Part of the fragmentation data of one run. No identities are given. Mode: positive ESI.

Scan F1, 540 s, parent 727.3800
**ABUNDANT** 597.4440 / 667.4129 / 709.6746 / 669.2889 / 708.8015
**LESS ABUNDANT** 653.4117 / 710.5539 / 539.3795 / 425.2597 / 595.4604 / 639.4651 / 423.1893 / 469.5638 / 381.2814

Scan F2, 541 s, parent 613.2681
**ABUNDANT** 313.1192 / 557.2055
**LESS ABUNDANT** 613.2661 / 369.1819 / 283.1091
**LOW ABUNDANCE** 245.0934 / 501.1435 / 181.0256 / 227.0466 / 123.0414 / 189.0307 / 195.0986 / 181.0835 / 137.0574

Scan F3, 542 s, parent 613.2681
**ABUNDANT** 557.2426
**LESS ABUNDANT** 595.4820
**LOW ABUNDANCE** 369.1705 / 596.4590 / 483.3170 / 313.1329 / 553.2173 / 594.6325 / 555.3366 / 525.4152 / 367.2400 / 569.2916 / 253.0347 / 581.4626

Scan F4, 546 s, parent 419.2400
**ABUNDANT** 123.0800 / 401.3092 / 121.1008 / 123.1162 / 109.1011 / 95.0847 / 359.1767 / 401.2361 / 307.1088
**LESS ABUNDANT** 113.0595 / 97.0644 / 191.0700 / 331.2223 / 331.1921

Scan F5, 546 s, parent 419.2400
**ABUNDANT** 401.3653
**LESS ABUNDANT** 402.3577 / 359.2739 / 363.3058 / 361.2320 / 331.3401 / 383.3809
**LOW ABUNDANCE** 373.4082 / 384.2147 / 275.0963 / 391.4536 / 375.2307 / 345.3613 / 293.2112

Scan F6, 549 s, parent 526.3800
**ABUNDANT** 184.0730 / 104.1066
**LESS ABUNDANT** 185.0766 / 526.3760 / 186.0774 / 105.1099
**LOW ABUNDANCE** 508.3659 / 507.3632 / 343.3106 / 124.9992 / 258.1099 / 342.3081 / 106.1103

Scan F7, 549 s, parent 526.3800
**ABUNDANT** 507.4366
**LESS ABUNDANT** 508.4081 / 184.0647
**LOW ABUNDANCE** 185.0685 / 186.0852 / 509.1410

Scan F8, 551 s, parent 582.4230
**ABUNDANT** 524.4272 / 565.5538
**LESS ABUNDANT** 283.2824
**LOW ABUNDANCE** 564.4540 / 526.4443 / 525.2010 / 547.4432 / 284.1269 / 552.3249 / 452.2981 / 508.4759 / 522.3889 / 494.2989 / 298.1232

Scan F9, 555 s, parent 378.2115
**ABUNDANT** 360.3499 / 361.2532 / 157.1400
**LESS ABUNDANT** 359.2973 / 113.0743 / 97.1284 / 115.1355 / 343.3224 / 231.1485 / 123.1425 / 318.1586 / 95.1186 / 342.2985 / 332.3161

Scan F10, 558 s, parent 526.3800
**ABUNDANT** 184.0731 / 104.1067
**LESS ABUNDANT** 185.0767 / 526.3765 / 186.0775 / 105.1099 / 508.3666
**LOW ABUNDANCE** 199.1322 / 298.1279 / 283.2639 / 343.3099 / 313.8087 / 393.0495 / 298.2750

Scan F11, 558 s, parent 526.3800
**ABUNDANT** 508.4597 / 507.4648
**LESS ABUNDANT** 184.1069 / 185.1335
**LOW ABUNDANCE** 509.4453 / 186.1616 / 506.4941

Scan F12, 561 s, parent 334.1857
**ABUNDANT** 317.2279 / 316.1406
**LESS ABUNDANT** 97.1298 / 169.1114 / 101.1308 / 171.1467 / 115.1259 / 113.0837 / 299.2241 / 109.1278 / 99.1127 / 149.1114 / 157.1371 / 274.0297

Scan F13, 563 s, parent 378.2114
**ABUNDANT** 360.2597 / 361.2331 / 99.1099 / 359.3367 / 157.1636
**LESS ABUNDANT** 113.1214 / 97.0932 / 318.3349 / 115.1018 / 248.2331 / 343.1886 / 101.1363 / 137.1762 / 95.1271

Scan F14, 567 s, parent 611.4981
**ABUNDANT** 593.4783 / 611.4905 / 551.4263
**LESS ABUNDANT** 553.4123 / 481.3512 / 579.4658 / 526.3495 / 592.5757 / 594.5070 / 523.3828 / 356.1595 / 367.2053 / 473.4471 / 355.1187

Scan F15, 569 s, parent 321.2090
**ABUNDANT** 321.2128
**LESS ABUNDANT** 303.2120
**LOW ABUNDANCE** 261.1813 / 285.1754 / 263.1364 / 233.2557 / 275.0905 / 279.0873 / 304.1204 / 123.0983 / 277.2255 / 193.1239 / 191.0822 / 209.1230

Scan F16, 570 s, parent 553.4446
**ABUNDANT** 535.4578 / 521.4836
**LESS ABUNDANT** 393.3609 / 439.4089 / 497.4335 / 503.4831 / 421.3616 / 517.4704
**LOW ABUNDANCE** 496.4481 / 405.4138 / 403.3985 / 375.4052 / 379.3926 / 391.4723

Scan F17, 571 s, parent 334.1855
**ABUNDANT** 317.1630 / 316.2903
**LESS ABUNDANT** 171.0874 / 115.1099 / 299.2702 / 215.1272 / 99.1281 / 123.1265 / 149.1211 / 113.1441 / 157.1762 / 111.1317 / 167.1497 / 109.0628

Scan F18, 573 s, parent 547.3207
**ABUNDANT** 529.4196
**LESS ABUNDANT** 487.2649 / 530.4258 / 528.4161 / 489.4418 / 417.2765
**LOW ABUNDANCE** 488.2704 / 511.4843 / 512.3306 / 485.4878 / 309.3172 / 459.4624 / 503.4217 / 357.2204

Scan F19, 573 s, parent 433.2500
**ABUNDANT** 415.3988
**LESS ABUNDANT** 416.3864 / 414.4721
**LOW ABUNDANCE** 397.4745 / 373.3113 / 345.2325 / 375.2323 / 321.0410 / 322.7560 / 389.1183 / 424.8961 / 303.2086 / 387.3906 / 333.2429

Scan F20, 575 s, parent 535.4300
**ABUNDANT** 517.4391
**LESS ABUNDANT** 499.4355 / 485.4567 / 467.4542 / 535.4362 / 503.4307 / 375.3628
**LOW ABUNDANCE** 457.4414 / 391.3749 / 377.3474 / 357.4014 / 143.0508 / 475.2369 / 405.2921

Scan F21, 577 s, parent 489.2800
**ABUNDANT** 133.0856 / 471.4214 / 113.0591 / 255.1200 / 109.1012 / 335.1165 / 470.4053 / 445.3331 / 431.2046 / 123.0797 / 123.1165 / 429.2701
**LESS ABUNDANT** 97.0645 / 429.1893

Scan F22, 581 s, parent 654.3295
**ABUNDANT** 598.2221 / 542.1597 / 637.3049
**LESS ABUNDANT** 597.2191 / 310.2818 / 541.1554
**LOW ABUNDANCE** 410.0680 / 409.0631 / 330.0994 / 329.0966 / 309.2781 / 283.2621 / 99.0258 / 103.0390

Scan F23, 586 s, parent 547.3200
**ABUNDANT** 529.4911
**LESS ABUNDANT** 530.3781 / 487.2979 / 528.5681 / 417.2898 / 489.3047 / 309.2881 / 511.4724
**LOW ABUNDANCE** 512.3964 / 503.3400 / 459.4946 / 447.4008 / 488.3888 / 357.1377

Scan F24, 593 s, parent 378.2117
**ABUNDANT** 360.3684 / 361.2110 / 113.1184 / 157.0359 / 248.1210
**LESS ABUNDANT** 123.1054 / 359.3021 / 141.0849 / 318.1756 / 95.1172 / 111.1400 / 342.7906 / 137.1068 / 142.1824

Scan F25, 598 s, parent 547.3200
**ABUNDANT** 529.4227
**LESS ABUNDANT** 530.4035 / 528.6270 / 487.3449 / 489.3124 / 417.2802 / 459.4039 / 309.2461 / 511.4757
**LOW ABUNDANCE** 512.3491 / 488.2551 / 503.3679 / 415.2110 / 485.4065

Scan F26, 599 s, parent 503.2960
**ABUNDANT** 485.4540 / 467.4355
**LESS ABUNDANT** 486.3802 / 415.3675 / 484.6653 / 443.3752 / 457.4860
**LOW ABUNDANCE** 468.3473 / 373.3343 / 445.3331 / 309.3749 / 369.2364 / 371.3975 / 449.5486

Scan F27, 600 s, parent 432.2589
**ABUNDANT** 415.3829 / 416.2968
**LESS ABUNDANT** 373.2237 / 397.3478
**LOW ABUNDANCE** 375.2917 / 320.9973 / 414.4374 / 322.9701 / 387.1978 / 319.1658 / 424.9153 / 345.3378 / 398.2570 / 289.1831

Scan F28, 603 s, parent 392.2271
**ABUNDANT** 374.3275 / 375.2142
**LESS ABUNDANT** 149.0014 / 373.4370 / 113.1409 / 280.2598 / 357.2513 / 99.1061 / 157.1162 / 279.2479 / 97.1102 / 356.0399 / 150.0436 / 115.1457

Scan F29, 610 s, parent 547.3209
**ABUNDANT** 529.4832 / 530.4218
**LESS ABUNDANT** 487.4780 / 528.6269 / 417.2991 / 511.5114 / 489.3606 / 512.3987
**LOW ABUNDANCE** 459.3646 / 309.2671 / 538.6146 / 433.4627 / 501.6034 / 503.5670

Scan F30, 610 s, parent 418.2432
**ABUNDANT** 401.3349 / 123.0801 / 109.1010 / 113.0588 / 121.1003 / 95.0851 / 123.1161 / 137.1331 / 359.1902 / 149.1298
**LESS ABUNDANT** 137.0961 / 151.1467 / 147.1180 / 149.0235

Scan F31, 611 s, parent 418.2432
**ABUNDANT** 401.3459
**LESS ABUNDANT** 402.2149 / 359.2453 / 363.3152 / 383.2379 / 275.2516 / 331.3038 / 361.2269 / 387.4266 / 127.1646
**LOW ABUNDANCE** 375.2716 / 293.2125 / 345.2255 / 373.4497

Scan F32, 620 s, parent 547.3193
**ABUNDANT** 529.4476
**LESS ABUNDANT** 530.3460 / 528.5925 / 487.2249 / 417.2304 / 459.2652 / 511.5891 / 489.3240
**LOW ABUNDANCE** 503.4074 / 512.3983 / 389.2343 / 538.6004 / 488.3474 / 485.4054

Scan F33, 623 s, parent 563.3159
**ABUNDANT** 545.4839 / 544.5889
**LESS ABUNDANT** 546.3717 / 503.3720 / 528.4341 / 433.3173 / 505.4527 / 527.5764 / 475.4937 / 449.3052 / 517.4449 / 526.7950
**LOW ABUNDANCE** 447.2923 / 417.2657

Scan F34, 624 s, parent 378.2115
**ABUNDANT** 360.3193 / 361.2689 / 115.1256 / 97.1170 / 157.0807
**LESS ABUNDANT** 113.1313 / 359.4242 / 99.0521 / 248.1302 / 123.1154 / 318.2384 / 141.1014 / 343.1541 / 109.0953

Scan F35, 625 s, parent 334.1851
**ABUNDANT** 317.2969 / 316.2426 / 101.0868
**LESS ABUNDANT** 171.1832 / 113.0509 / 169.0912 / 149.1962 / 215.1715 / 99.0492 / 157.1733 / 123.1602 / 109.1167 / 299.2730 / 274.3115

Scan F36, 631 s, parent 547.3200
**ABUNDANT** 529.4513
**LESS ABUNDANT** 530.4688 / 528.5142 / 487.3046 / 417.3549 / 512.3441 / 489.4633 / 459.4122
**LOW ABUNDANCE** 511.3921 / 501.4922 / 503.2611 / 433.2924 / 473.4029 / 488.5306

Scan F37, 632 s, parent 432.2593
**ABUNDANT** 415.3844 / 416.2916
**LESS ABUNDANT** 373.1700 / 321.0908 / 312.3272 / 414.4980 / 397.4703 / 405.3883 / 345.2253
**LOW ABUNDANCE** 375.3463 / 319.2666 / 389.3641 / 322.9983 / 387.4507

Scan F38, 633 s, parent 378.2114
**ABUNDANT** 360.3651 / 361.3272 / 115.0591 / 99.0211
**LESS ABUNDANT** 157.0744 / 113.1128 / 123.0731 / 101.0712 / 248.1342 / 141.1054 / 359.2837 / 343.1689 / 195.1305 / 231.1492

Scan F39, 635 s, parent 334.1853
**ABUNDANT** 317.1735 / 316.2386
**LESS ABUNDANT** 113.0444 / 171.0988 / 149.0743 / 299.2391 / 101.0424 / 115.0812 / 167.1263 / 109.0844 / 274.2582 / 215.1937 / 123.1435 / 157.0480

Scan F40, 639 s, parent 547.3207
**ABUNDANT** 529.4380 / 530.4019
**LESS ABUNDANT** 417.3425 / 487.4097 / 528.5345 / 511.3825 / 489.3524 / 512.3326
**LOW ABUNDANCE** 503.5154 / 459.2521 / 486.7242 / 501.4964 / 485.4460 / 471.3132

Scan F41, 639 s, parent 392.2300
**ABUNDANT** 374.2964 / 375.2192 / 149.0029 / 280.1569 / 113.0418 / 373.4582
**LESS ABUNDANT** 150.0752 / 357.1869 / 279.1911 / 99.0295 / 167.0967 / 111.1127 / 157.1927 / 329.2058

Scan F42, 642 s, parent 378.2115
**ABUNDANT** 360.3036 / 361.1434 / 99.0581 / 157.0653
**LESS ABUNDANT** 248.1721 / 115.1353 / 113.0733 / 97.0901 / 359.4325 / 111.0788 / 141.0997 / 342.2837 / 343.3114 / 230.9169

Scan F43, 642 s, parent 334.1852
**ABUNDANT** 317.1782 / 316.2421
**LESS ABUNDANT** 97.0919 / 113.0514 / 169.2213 / 171.1017 / 167.0849 / 149.1527 / 299.2231 / 109.1416 / 123.1650 / 99.0466 / 115.1180 / 215.1904

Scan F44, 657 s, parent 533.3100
**ABUNDANT** 515.4213
**LESS ABUNDANT** 497.4699 / 524.8579 / 473.3782 / 516.3680 / 403.2585 / 475.3143
**LOW ABUNDANCE** 514.4088 / 459.0880 / 498.3131 / 489.2991 / 521.7491 / 487.4973 / 255.1768

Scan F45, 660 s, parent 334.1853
**ABUNDANT** 317.2065 / 316.2105
**LESS ABUNDANT** 97.1230 / 169.1429 / 299.2756 / 115.0474 / 157.0742 / 113.0884 / 215.1501 / 171.2045 / 149.0493 / 274.2244 / 109.0161 / 167.0883

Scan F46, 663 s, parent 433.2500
**ABUNDANT** 415.3311 / 416.2364
**LESS ABUNDANT** 373.2567 / 313.3221 / 397.4162 / 320.9143 / 414.3148 / 345.3717 / 311.3438 / 375.2563 / 398.2889 / 319.1539
**LOW ABUNDANCE** 312.2974 / 389.4198

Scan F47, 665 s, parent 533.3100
**ABUNDANT** 515.4329
**LESS ABUNDANT** 516.4103 / 524.8997 / 473.3227 / 514.6682 / 475.3285 / 403.2542 / 497.4170 / 445.2557 / 472.5604
**LOW ABUNDANCE** 498.2857 / 487.4306 / 489.3805 / 457.4196

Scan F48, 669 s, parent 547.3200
**ABUNDANT** 529.4266 / 530.3183
**LESS ABUNDANT** 528.6120 / 487.3297 / 417.3087 / 489.2467 / 512.3053 / 459.3477 / 511.2715
**LOW ABUNDANCE** 447.3866 / 433.2110 / 485.4657 / 501.4009 / 486.5324

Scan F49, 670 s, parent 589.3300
**ABUNDANT** 571.4182
**LESS ABUNDANT** 529.3121 / 572.3308 / 459.3165 / 501.2695 / 531.3325 / 570.4272 / 554.4261 / 553.3846 / 489.3472 / 543.4042 / 399.3063
**LOW ABUNDANCE** 513.2861 / 401.1542

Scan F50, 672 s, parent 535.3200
**ABUNDANT** 517.4946 / 475.3657
**LESS ABUNDANT** 516.6216 / 518.4309 / 499.4735 / 477.4030 / 405.3619 / 503.4619 / 476.5316 / 489.3779 / 435.2342
**LOW ABUNDANCE** 526.6719 / 467.4573 / 491.4771

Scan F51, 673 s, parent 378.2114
**ABUNDANT** 360.2835 / 361.2199 / 99.0771 / 157.1144 / 115.0583 / 97.0187
**LESS ABUNDANT** 113.1092 / 141.0690 / 111.0858 / 359.4137 / 343.2329 / 248.1783 / 318.1637 / 123.0933

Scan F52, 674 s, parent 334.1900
**ABUNDANT** 317.1927 / 316.2808 / 115.1370
**LESS ABUNDANT** 171.1388 / 113.1109 / 169.2002 / 274.0746 / 123.1253 / 149.1746 / 215.2347 / 141.1488 / 131.1009 / 289.3424 / 299.2127

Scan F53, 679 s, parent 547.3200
**ABUNDANT** 529.4623
**LESS ABUNDANT** 530.4089 / 487.3983 / 528.6461 / 489.3346 / 417.3595 / 459.5079
**LOW ABUNDANCE** 503.4003 / 512.4329 / 511.4308 / 501.4190 / 485.4170 / 447.3849 / 471.4208

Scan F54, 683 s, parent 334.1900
**ABUNDANT** 317.1526 / 316.1841
**LESS ABUNDANT** 171.1620 / 169.1244 / 215.1455 / 299.2704 / 101.0873 / 123.1064 / 115.1367 / 99.0605 / 157.1545 / 109.1392 / 149.0672 / 113.1448

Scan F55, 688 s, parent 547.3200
**ABUNDANT** 529.4435 / 530.3287
**LESS ABUNDANT** 501.3243 / 417.1982 / 528.4956 / 459.3233 / 487.2889 / 489.3541 / 502.3370 / 511.6816
**LOW ABUNDANCE** 503.3771 / 512.4084 / 485.3695 / 447.2194

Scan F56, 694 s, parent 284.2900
**ABUNDANT** 284.2882 / 266.1770
**LESS ABUNDANT** 267.1052 / 238.2583
**LOW ABUNDANCE** 248.2399 / 224.0241 / 249.1579 / 225.1063 / 226.1869 / 194.9157 / 239.1572 / 242.1345 / 88.8690 / 240.2943

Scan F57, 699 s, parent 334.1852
**ABUNDANT** 317.2698 / 316.2249 / 97.1216
**LESS ABUNDANT** 171.1580 / 169.1145 / 99.0608 / 299.2253 / 115.1568 / 167.1273 / 113.1355 / 157.1745 / 298.3517 / 111.0551 / 257.2384

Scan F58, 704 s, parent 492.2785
**ABUNDANT** 474.4366
**LESS ABUNDANT** 473.4884 / 475.4156 / 362.3019 / 432.3529 / 457.3188 / 123.1210 / 456.2244 / 483.7957
**LOW ABUNDANCE** 434.3517 / 433.4044 / 447.5492 / 378.2485 / 141.1313

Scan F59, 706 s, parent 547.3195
**ABUNDANT** 529.4453 / 530.3798
**LESS ABUNDANT** 417.3428 / 487.4460 / 489.4017 / 528.5246 / 459.4535
**LOW ABUNDANCE** 295.2770 / 512.4069 / 511.3871 / 373.1586 / 538.6033 / 501.5187 / 309.2641

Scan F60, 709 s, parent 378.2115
**ABUNDANT** 360.2576 / 361.2065 / 99.0481 / 157.1720 / 248.1456 / 115.0246 / 97.0982 / 359.3747
**LESS ABUNDANT** 113.0312 / 343.2552 / 318.1991 / 123.0876 / 111.0355 / 95.0007

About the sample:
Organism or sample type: Homo sapiens
Acquired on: LTQ Velos ETD
Material: blood plasma
Clinical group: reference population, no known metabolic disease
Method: LC-MS/MS lipidomics positive mode
Study: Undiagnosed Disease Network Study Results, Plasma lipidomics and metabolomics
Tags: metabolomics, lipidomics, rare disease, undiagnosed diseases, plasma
